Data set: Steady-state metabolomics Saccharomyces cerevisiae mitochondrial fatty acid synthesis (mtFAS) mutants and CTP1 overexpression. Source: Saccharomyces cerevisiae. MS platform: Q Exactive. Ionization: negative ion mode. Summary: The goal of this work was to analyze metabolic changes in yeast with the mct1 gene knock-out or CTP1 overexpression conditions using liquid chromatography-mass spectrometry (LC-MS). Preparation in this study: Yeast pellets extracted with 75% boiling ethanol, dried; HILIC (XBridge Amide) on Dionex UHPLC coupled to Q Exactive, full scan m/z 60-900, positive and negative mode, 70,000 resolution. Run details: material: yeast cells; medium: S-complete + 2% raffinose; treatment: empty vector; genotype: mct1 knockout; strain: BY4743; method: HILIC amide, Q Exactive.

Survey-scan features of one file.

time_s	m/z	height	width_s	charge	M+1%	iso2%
197	196.063	7.7e6	2	-	-	-
197	82.030	7.5e6	2	-	-	-
197	149.047	7.5e6	2	-	-	-
197	161.047	7.3e6	2	-	-	-
197	169.052	7.1e6	2	-	-	-
197	200.094	7.1e6	4	1	14	-
197	177.078	6.6e6	2	-	-	-
197	115.031	6.6e6	2	-	-	-
197	237.089	6.6e6	2	-	-	-
197	212.094	6.5e6	2	-	-	-
197	214.073	6.5e6	11	1	13	-
197	120.021	6.3e6	2	-	-	-
197	143.037	5.8e6	2	-	-	-
197	202.074	5.6e6	2	-	-	-
197	159.031	5.5e6	2	-	-	-
197	158.073	5.2e6	2	-	-	-
197	201.078	5.2e6	3	-	-	-
197	182.047	5.2e6	2	-	-	-
197	158.036	5.1e6	2	-	-	-
197	211.074	5.1e6	2	1	13	-
197	200.058	4.8e6	2	-	-	-
197	205.073	4.7e6	2	-	-	-
197	135.057	4.6e6	2	-	-	-
197	228.089	4.5e6	2	-	-	-
197	239.105	4.3e6	4	-	-	-
197	188.058	4.3e6	2	-	-	-
197	108.021	4.2e6	2	-	-	-
197	252.100	4.2e6	2	-	-	-
197	172.052	4.2e6	2	-	-	-
197	117.021	4.2e6	2	-	-	-
197	190.074	4.1e6	2	-	-	-
197	174.067	4.0e6	3	-	-	-
197	130.046	4.0e6	2	-	-	-
197	170.047	3.9e6	2	-	-	-
197	223.074	3.9e6	2	-	-	-
197	141.021	3.5e6	2	-	-	-
197	181.052	3.5e6	2	-	-	-
197	133.052	1.2e7	3	-	-	-
197	96.960	1.2e7	17	-	-	-
197	108.057	5.0e6	14	-	-	-
197	197.083	3.7e6	2	1	17	45
198	111.020	6.1e6	4	-	-	-
198	96.960	1.0e7	11	-	-	-
199	81.046	4.6e6	2	-	-	-
199	134.895	1.4e7	2	-	-	-
199	170.997	6.6e6	1	-	-	-
199	136.892	4.7e6	2	-	-	-
199	134.053	4.0e6	1	-	-	-
199	257.078	4.1e6	4	-	-	-
201	143.037	6.6e6	2	-	-	-
201	119.062	5.6e6	5	-	-	-
201	216.089	5.5e6	3	-	-	-
201	170.047	4.8e6	3	-	-	-
201	188.058	4.7e6	2	-	-	-
201	130.046	4.1e6	2	-	-	-
201	158.056	3.6e6	2	-	-	-
201	241.084	3.4e6	22	-	-	-
201	132.061	3.3e6	2	-	-	-
201	90.010	1.9e7	2	1	5	-
201	92.026	1.5e7	2	-	-	-
201	116.026	1.5e7	2	-	-	-
201	146.036	1.4e7	2	-	-	-
201	89.015	1.2e7	2	1	6	7
201	155.037	7.9e6	2	-	-	-
201	120.021	6.4e6	2	-	-	-
201	159.031	6.3e6	2	1	8	-
201	147.032	6.0e6	2	-	-	-
201	182.047	5.3e6	3	-	-	-
201	117.021	4.3e6	2	-	-	-
201	108.021	4.2e6	2	-	-	-
201	141.021	3.6e6	2	-	-	-
201	106.038	3.4e6	1	-	-	-
202	134.895	1.3e7	1	-	-	-
202	111.020	9.7e6	8	-	-	-
202	136.892	3.6e6	3	-	-	-
205	478.294	7.7e6	10	1	28	-
205	82.030	7.4e6	2	-	-	-
206	134.047	7.0e6	1	-	-	-
207	81.046	4.4e6	4	-	-	-
207	134.895	6.1e6	2	-	-	-
208	90.010	2.0e7	3	1	4	-
208	147.068	1.5e7	5	-	-	-
208	146.036	1.5e7	1	1	7	-
208	120.021	7.6e6	1	-	-	-
208	143.037	6.8e6	2	-	-	-
208	147.031	6.5e6	3	-	-	-
208	158.047	6.2e6	3	-	-	-
208	170.047	4.4e6	3	-	-	-
208	121.028	3.9e6	2	-	-	-
208	132.021	3.8e6	1	-	-	-
208	144.044	3.7e6	2	-	-	-
208	141.021	3.7e6	2	-	-	-
208	116.026	1.5e7	3	-	-	-
208	89.015	1.1e7	3	-	-	-
208	107.025	1.1e7	2	1	6	-
208	82.030	7.1e6	2	-	-	-
208	95.025	7.0e6	2	-	-	-
208	117.021	5.3e6	1	-	-	-
208	108.021	4.5e6	1	-	-	-
208	132.061	3.4e6	1	-	-	-
208	79.030	3.4e6	2	-	-	-
210	134.895	5.1e6	2	-	-	-
212	82.030	7.8e6	2	-	-	-
212	134.036	2.1e7	3	-	-	-
212	105.046	1.7e7	2	-	-	-
212	144.057	1.6e7	6	-	-	-
212	116.026	1.6e7	1	-	-	-
212	92.026	1.6e7	1	-	-	-
212	147.068	1.5e7	6	1	9	-
212	146.036	1.5e7	4	-	-	-
212	163.063	1.5e7	6	-	-	-
212	122.036	1.4e7	2	-	-	-
212	136.052	1.2e7	3	1	7	-
212	89.015	1.1e7	2	-	-	-
212	107.025	1.1e7	2	-	-	-
212	155.037	1.1e7	4	-	-	-
212	123.057	9.7e6	3	-	-	-
212	183.068	9.6e6	6	1	11	-
212	173.047	9.3e6	6	-	-	-
212	156.057	9.0e6	5	-	-	-
212	143.037	8.8e6	4	-	-	-
212	93.010	8.3e6	6	-	-	-
212	96.960	8.2e6	20	-	-	-
212	149.047	7.7e6	3	1	9	-
212	158.047	7.7e6	4	-	-	-
212	160.052	7.2e6	5	1	10	-
212	96.057	7.2e6	3	-	-	-
212	119.025	7.0e6	6	-	-	-
212	147.031	6.5e6	4	-	-	-
212	115.031	6.2e6	5	-	-	-
212	110.036	5.5e6	3	-	-	-
212	117.021	4.7e6	1	-	-	-
212	108.021	4.5e6	1	-	-	-
212	190.074	4.5e6	6	-	-	-
212	158.036	4.5e6	6	-	-	-
212	81.046	4.5e6	2	-	-	-
212	134.073	4.2e6	3	-	-	-
212	104.026	4.0e6	1	-	-	-
212	164.047	4.0e6	6	-	-	-
212	130.046	3.8e6	1	-	-	-
212	224.094	3.5e6	6	-	-	-
212	172.052	3.4e6	6	-	-	-
212	135.057	3.4e6	3	-	-	-
212	106.045	4.5e6	5	-	-	-
213	186.079	1.5e7	6	1	9	-
213	237.089	7.8e6	4	1	15	-
213	187.063	7.5e6	6	-	-	-
214	134.895	1.3e7	2	-	-	-
214	252.100	5.8e6	2	1	10	-
214	172.063	1.9e7	4	1	9	-
214	198.079	1.3e7	6	1	11	-
214	225.090	1.3e7	3	-	-	-
214	213.090	1.2e7	6	-	-	-
214	175.063	1.1e7	6	1	11	-
214	184.063	1.1e7	4	1	10	-
214	210.079	9.9e6	5	-	-	-
214	196.063	9.1e6	3	-	-	-
214	169.052	8.4e6	3	-	-	-
214	200.094	7.8e6	6	-	-	-
214	161.047	7.5e6	6	1	9	-
214	182.047	6.6e6	3	-	-	-
214	211.074	6.4e6	3	1	10	-
214	212.094	6.0e6	6	-	-	-
214	170.047	5.9e6	3	-	-	-
214	159.031	5.9e6	6	-	-	-
214	214.074	5.8e6	4	-	-	-
214	202.074	5.7e6	6	1	18	-
214	223.074	5.1e6	3	-	-	-
214	205.073	4.7e6	6	-	-	-
214	200.058	4.7e6	3	-	-	-
214	239.105	4.6e6	6	-	-	-
214	188.058	4.5e6	6	-	-	-
214	141.021	4.0e6	3	-	-	-
214	227.105	3.7e6	7	-	-	-
214	132.021	3.6e6	4	-	-	-
214	181.052	3.5e6	3	-	-	-
214	160.063	3.5e6	6	-	-	-
215	133.052	1.4e7	3	-	-	-
215	82.030	6.2e6	2	-	-	-
217	124.052	1.3e7	3	-	-	-
217	182.047	5.9e6	2	-	-	-
217	143.037	5.4e6	2	1	11	14
217	108.021	4.5e6	2	-	-	-
217	252.100	4.2e6	2	-	-	-
219	155.037	9.3e6	1	-	-	-
219	120.021	8.1e6	1	-	-	-
219	170.047	5.2e6	1	-	-	-
219	141.021	4.2e6	1	-	-	-
219	121.028	4.2e6	3	-	-	-
219	133.051	1.7e7	4	1	7	-
219	478.294	6.2e6	9	-	-	-
221	106.046	3.3e6	1	-	-	-
221	82.030	5.8e6	2	-	-	-
222	133.052	1.7e7	3	1	7	-
222	107.038	6.7e6	2	-	-	-
222	106.036	3.7e6	2	-	-	-
223	124.015	3.6e6	3	-	-	-
223	172.063	2.1e7	3	1	9	-
223	134.036	2.0e7	4	1	8	-
223	92.026	1.7e7	4	-	-	-
